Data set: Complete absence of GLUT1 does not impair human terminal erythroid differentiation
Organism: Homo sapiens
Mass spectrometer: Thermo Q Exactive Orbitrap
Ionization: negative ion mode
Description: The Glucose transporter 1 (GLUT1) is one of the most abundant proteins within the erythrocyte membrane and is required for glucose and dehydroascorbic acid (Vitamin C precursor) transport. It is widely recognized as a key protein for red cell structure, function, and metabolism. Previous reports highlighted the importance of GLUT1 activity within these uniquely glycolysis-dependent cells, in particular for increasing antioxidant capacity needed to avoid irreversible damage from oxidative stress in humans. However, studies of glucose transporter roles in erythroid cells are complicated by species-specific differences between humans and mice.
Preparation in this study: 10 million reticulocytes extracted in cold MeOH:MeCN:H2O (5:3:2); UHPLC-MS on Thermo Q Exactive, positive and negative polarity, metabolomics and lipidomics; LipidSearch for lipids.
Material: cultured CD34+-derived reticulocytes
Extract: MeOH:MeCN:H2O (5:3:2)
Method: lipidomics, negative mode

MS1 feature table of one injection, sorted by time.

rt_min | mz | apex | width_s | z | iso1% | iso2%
3.57 | 937.6657 | 3.3e4 | 2 | - | - | -
3.57 | 802.5619 | 2.6e4 | 3 | - | - | -
3.58 | 897.7077 | 6.5e4 | 3 | 1 | 64 | -
3.58 | 493.4996 | 5.7e4 | 4 | 1 | 38 | -
3.58 | 143.9904 | 3.6e4 | 16 | - | - | -
3.59 | 675.6669 | 7.7e4 | 4 | 1 | 53 | -
3.59 | 845.6112 | 3.2e4 | 12 | - | - | -
3.59 | 900.6811 | 2.9e4 | 2 | - | - | -
3.59 | 171.1131 | 1.9e4 | 13 | - | - | -
3.59 | 178.9776 | 1.7e4 | 5 | - | - | -
3.59 | 423.4214 | 9.1e4 | 3 | 1 | 32 | -
3.59 | 627.5215 | 3.8e4 | 2 | - | - | -
3.59 | 159.0653 | 1.9e4 | 5 | - | - | -
3.59 | 174.9539 | 1.6e4 | 4 | - | - | -
3.60 | 240.9248 | 2.9e4 | 35 | - | - | -
3.60 | 249.8921 | 2.8e4 | 18 | - | - | -
3.60 | 680.4789 | 2.6e4 | 13 | - | - | -
3.60 | 765.6261 | 2.5e4 | 3 | - | - | -
3.60 | 245.9030 | 2.1e4 | 13 | - | - | -
3.60 | 225.1858 | 1.7e4 | 5 | - | - | -
3.61 | 507.5150 | 5.2e4 | 5 | 1 | 38 | -
3.61 | 231.9434 | 3.5e4 | 25 | - | - | -
3.61 | 168.1022 | 2.6e4 | 48 | - | - | -
3.61 | 219.8753 | 2.5e4 | 18 | - | - | -
3.61 | 145.0860 | 2.2e4 | 2 | - | - | -
3.61 | 763.5135 | 2.1e4 | 7 | - | - | -
3.61 | 197.1178 | 2.0e4 | 6 | - | - | -
3.61 | 198.1131 | 1.7e4 | 3 | - | - | -
3.61 | 736.4936 | 1.7e4 | 5 | - | - | -
3.61 | 173.0924 | 2.2e4 | 6 | - | - | -
3.61 | 282.2522 | 2.0e4 | 14 | - | - | -
3.61 | 197.1542 | 1.8e4 | 9 | - | - | -
3.62 | 742.5392 | 2.4e4 | 8 | - | - | -
3.62 | 239.9457 | 2.1e4 | 15 | - | - | -
3.63 | 707.5956 | 1.5e5 | 2 | 1 | 52 | -
3.63 | 246.8953 | 2.5e4 | 19 | - | - | -
3.63 | 285.1347 | 2.1e4 | 5 | - | - | -
3.63 | 843.5513 | 1.4e5 | 17 | - | - | -
3.63 | 819.5514 | 1.1e5 | 18 | - | - | -
3.63 | 680.5766 | 8.8e4 | 2 | 1 | 49 | 33
3.63 | 816.5332 | 8.5e4 | 18 | - | - | -
3.63 | 197.9060 | 4.6e4 | 20 | - | - | -
3.63 | 936.7080 | 4.3e4 | 2 | 1 | 74 | -
3.63 | 747.7245 | 4.0e4 | 4 | 1 | 55 | -
3.63 | 437.4368 | 2.8e4 | 3 | - | - | -
3.63 | 425.3642 | 1.7e4 | 10 | - | - | -
3.64 | 243.8944 | 3.2e4 | 11 | - | - | -
3.65 | 792.5294 | 6.6e4 | 12 | 1 | 63 | -
3.65 | 846.5684 | 3.1e4 | 19 | - | - | -
3.65 | 179.9548 | 2.4e4 | 9 | - | - | -
3.65 | 717.7141 | 7.3e4 | 4 | 1 | 55 | -
3.65 | 421.1873 | 2.3e4 | 29 | - | - | -
3.65 | 325.3115 | 1.7e4 | 7 | - | - | -
3.66 | 655.5528 | 7.5e4 | 2 | 1 | 47 | -
3.66 | 793.6578 | 2.7e4 | 3 | - | - | -
3.66 | 158.0814 | 2.3e4 | 23 | - | - | -
3.67 | 706.6366 | 4.9e4 | 2 | - | - | -
3.67 | 709.6109 | 3.8e4 | 2 | - | - | -
3.67 | 194.8529 | 2.0e4 | 9 | - | - | -
3.67 | 288.1821 | 1.9e4 | 4 | - | - | -
3.67 | 299.0444 | 1.9e4 | 12 | - | - | -
3.67 | 172.1416 | 1.8e4 | 4 | - | - | -
3.67 | 139.0866 | 1.8e4 | 6 | - | - | -
3.68 | 451.4526 | 6.5e4 | 3 | - | - | -
3.68 | 795.5519 | 5.2e4 | 17 | - | - | -
3.68 | 535.5464 | 5.1e4 | 4 | 1 | 35 | -
3.68 | 817.5364 | 4.3e4 | 18 | 1 | 65 | -
3.68 | 869.5669 | 2.6e4 | 16 | - | - | -
3.68 | 653.4599 | 2.5e4 | 7 | - | - | -
3.68 | 619.4836 | 2.5e4 | 8 | - | - | -
3.68 | 231.1349 | 2.5e4 | 39 | - | - | -
3.68 | 127.0501 | 2.1e4 | 32 | - | - | -
3.68 | 313.2388 | 1.9e4 | 5 | - | - | -
3.68 | 161.9127 | 7.9e4 | 75 | - | - | -
3.68 | 789.7714 | 4.1e4 | 3 | - | - | -
3.68 | 204.9241 | 2.3e4 | 15 | - | - | -
3.68 | 362.0451 | 2.0e4 | 32 | - | - | -
3.68 | 197.0815 | 1.9e4 | 3 | - | - | -
3.68 | 1159.1698 | 1.7e4 | 4 | - | - | -
3.69 | 606.4491 | 3.0e4 | 14 | - | - | -
3.69 | 255.2276 | 2.3e4 | 3 | - | - | -
3.70 | 549.5622 | 4.5e4 | 4 | 1 | 50 | -
3.70 | 792.5766 | 1.8e4 | 3 | - | - | -
3.70 | 465.4681 | 2.5e4 | 3 | - | - | -
3.70 | 818.5440 | 2.0e4 | 5 | - | - | -
3.70 | 283.2287 | 1.9e4 | 26 | - | - | -
3.70 | 327.1814 | 1.6e4 | 5 | - | - | -
3.71 | 759.7609 | 6.2e4 | 4 | 1 | 58 | -
3.71 | 189.9790 | 2.9e4 | 44 | - | - | -
3.72 | 683.5842 | 8.2e4 | 2 | 1 | 44 | -
3.72 | 151.0867 | 2.4e4 | 39 | - | - | -
3.72 | 702.5437 | 2.3e4 | 11 | - | - | -
3.72 | 743.1400 | 2.2e4 | 3 | - | - | -
3.72 | 270.2522 | 2.1e4 | 68 | - | - | -
3.72 | 174.8283 | 2.0e4 | 5 | - | - | -
3.72 | 301.1663 | 1.7e4 | 6 | - | - | -
3.73 | 269.1397 | 1.8e4 | 15 | - | - | -
3.73 | 237.0916 | 3.1e4 | 43 | - | - | -
3.73 | 782.5464 | 3.0e4 | 12 | - | - | -
3.73 | 691.5200 | 2.9e4 | 17 | - | - | -
3.73 | 716.5243 | 1.8e4 | 4 | - | - | -
3.73 | 180.1024 | 1.7e4 | 5 | - | - | -
3.74 | 577.5937 | 5.2e4 | 4 | 1 | 42 | -
3.74 | 479.4837 | 3.4e4 | 2 | - | - | -
3.74 | 831.8181 | 3.1e4 | 4 | - | - | -
3.74 | 212.1289 | 1.9e4 | 7 | - | - | -
3.74 | 266.1517 | 1.7e4 | 4 | - | - | -
3.75 | 591.6092 | 4.6e4 | 5 | 1 | 43 | -
3.75 | 157.0610 | 1.8e4 | 3 | - | - | -
3.76 | 469.0297 | 2.3e4 | 5 | - | - | -
3.76 | 493.4995 | 1.9e4 | 2 | - | - | -
3.76 | 343.1404 | 1.8e4 | 5 | - | - | -
3.77 | 801.8078 | 5.0e4 | 4 | 1 | 58 | -
3.77 | 153.0912 | 2.0e4 | 9 | - | - | -
3.77 | 534.3547 | 2.0e4 | 12 | - | - | -
3.77 | 186.1129 | 2.2e4 | 42 | - | - | -
3.78 | 188.1286 | 1.8e4 | 20 | - | - | -
3.78 | 197.8517 | 1.7e4 | 3 | - | - | -
3.79 | 395.3896 | 1.7e4 | 5 | - | - | -
3.79 | 226.9944 | 1.7e4 | 6 | - | - | -
3.80 | 144.0655 | 4.7e4 | 69 | - | - | -
3.80 | 873.8651 | 2.4e4 | 3 | - | - | -
3.80 | 706.5737 | 2.1e4 | 6 | - | - | -
3.80 | 170.0814 | 2.0e4 | 30 | - | - | -
3.80 | 271.1556 | 1.7e4 | 4 | - | - | -
3.80 | 641.5730 | 1.2e5 | 15 | 1 | 49 | -
3.80 | 704.5698 | 1.1e5 | 23 | - | - | -
3.80 | 679.5481 | 7.0e4 | 14 | - | - | -
3.80 | 415.1982 | 2.1e4 | 16 | - | - | -
3.80 | 507.5148 | 1.9e4 | 3 | - | - | -
3.80 | 291.1605 | 1.7e4 | 12 | - | - | -
3.80 | 615.1704 | 1.5e4 | 3 | - | - | -
3.81 | 454.1722 | 2.1e4 | 2 | - | - | -
3.81 | 688.5789 | 2.0e4 | 5 | - | - | -
3.82 | 619.6407 | 4.3e4 | 4 | 1 | 49 | -
3.82 | 212.1289 | 2.0e4 | 7 | - | - | -
3.83 | 677.5507 | 1.3e5 | 14 | - | - | -
3.83 | 843.8554 | 3.9e4 | 4 | 1 | 69 | -
3.83 | 633.6563 | 3.9e4 | 4 | 1 | 56 | -
3.83 | 680.5506 | 3.3e4 | 13 | - | - | -
3.83 | 171.1131 | 1.9e4 | 9 | - | - | -
3.83 | 231.1238 | 1.7e4 | 5 | - | - | -
3.83 | 163.0868 | 1.5e4 | 3 | - | - | -
3.84 | 761.5589 | 6.8e4 | 12 | 1 | 52 | -
3.84 | 168.0658 | 2.0e4 | 41 | - | - | -
3.84 | 195.1385 | 1.7e4 | 16 | - | - | -
3.84 | 289.0314 | 1.6e4 | 5 | - | - | -
3.84 | 173.0924 | 2.2e4 | 20 | - | - | -
3.84 | 425.3642 | 1.9e4 | 10 | - | - | -
3.84 | 371.0664 | 1.7e4 | 5 | - | - | -
3.84 | 139.0866 | 1.4e4 | 4 | - | - | -
3.85 | 183.0364 | 1.3e5 | 67 | - | - | -
3.85 | 195.1134 | 2.2e4 | 12 | - | - | -
3.85 | 285.1711 | 1.8e4 | 9 | - | - | -
3.86 | 184.0972 | 5.2e4 | 143 | - | - | -
3.86 | 126.0549 | 2.3e4 | 13 | - | - | -
3.86 | 172.0972 | 2.2e4 | 13 | - | - | -
3.86 | 283.1191 | 2.0e4 | 7 | - | - | -
3.86 | 159.0767 | 1.8e4 | 5 | - | - | -
3.86 | 478.2164 | 1.5e4 | 5 | - | - | -
3.87 | 661.6877 | 3.3e4 | 5 | - | - | -
3.87 | 168.9885 | 3.2e4 | 78 | - | - | -
3.87 | 716.6136 | 1.2e5 | 18 | 1 | 31 | -
3.87 | 385.1875 | 1.9e4 | 5 | - | - | -
3.87 | 211.0972 | 1.7e4 | 7 | - | - | -
3.87 | 225.1858 | 1.6e4 | 6 | - | - | -
3.88 | 246.8954 | 1.7e4 | 8 | - | - | -
3.89 | 885.9020 | 3.3e4 | 4 | 1 | 57 | -
3.89 | 675.7030 | 3.0e4 | 4 | - | - | -
3.89 | 691.5659 | 2.7e4 | 14 | - | - | -
3.89 | 453.3953 | 1.5e4 | 6 | - | - | -
3.90 | 774.6374 | 2.1e4 | 16 | - | - | -
3.90 | 269.1762 | 1.8e4 | 10 | - | - | -
3.90 | 180.1023 | 1.8e4 | 14 | - | - | -
3.90 | 299.1139 | 1.7e4 | 5 | - | - | -
3.90 | 353.2005 | 1.6e4 | 5 | - | - | -
3.90 | 615.1704 | 1.6e4 | 5 | - | - | -
3.90 | 304.0862 | 4.4e4 | 67 | - | - | -
3.90 | 312.1725 | 3.1e4 | 65 | - | - | -
3.90 | 848.6673 | 2.0e4 | 11 | - | - | -
3.90 | 485.0039 | 1.7e4 | 3 | - | - | -
3.90 | 692.5689 | 1.7e4 | 3 | - | - | -
3.90 | 164.0821 | 1.6e4 | 7 | - | - | -
3.90 | 211.1700 | 1.3e4 | 4 | - | - | -
3.91 | 204.9241 | 1.8e4 | 7 | - | - | -
3.91 | 165.0661 | 1.8e4 | 9 | - | - | -
3.91 | 288.1821 | 1.7e4 | 9 | - | - | -
3.91 | 197.0927 | 1.7e4 | 7 | - | - | -
3.92 | 277.0670 | 1.4e5 | 65 | - | - | -
3.92 | 371.0970 | 4.0e4 | 61 | - | - | -
3.92 | 283.1192 | 1.7e4 | 3 | - | - | -
3.92 | 156.0658 | 1.7e4 | 3 | - | - | -
3.92 | 148.0758 | 1.7e4 | 7 | - | - | -
3.92 | 172.1416 | 1.6e4 | 4 | - | - | -
3.92 | 820.5573 | 1.6e4 | 3 | - | - | -
3.92 | 327.1813 | 2.0e4 | 20 | - | - | -
3.92 | 194.8529 | 1.8e4 | 8 | - | - | -
3.93 | 875.1468 | 1.9e4 | 6 | 1 | 76 | -
3.94 | 703.7345 | 3.0e4 | 5 | - | - | -
3.94 | 398.1160 | 2.1e4 | 15 | - | - | -
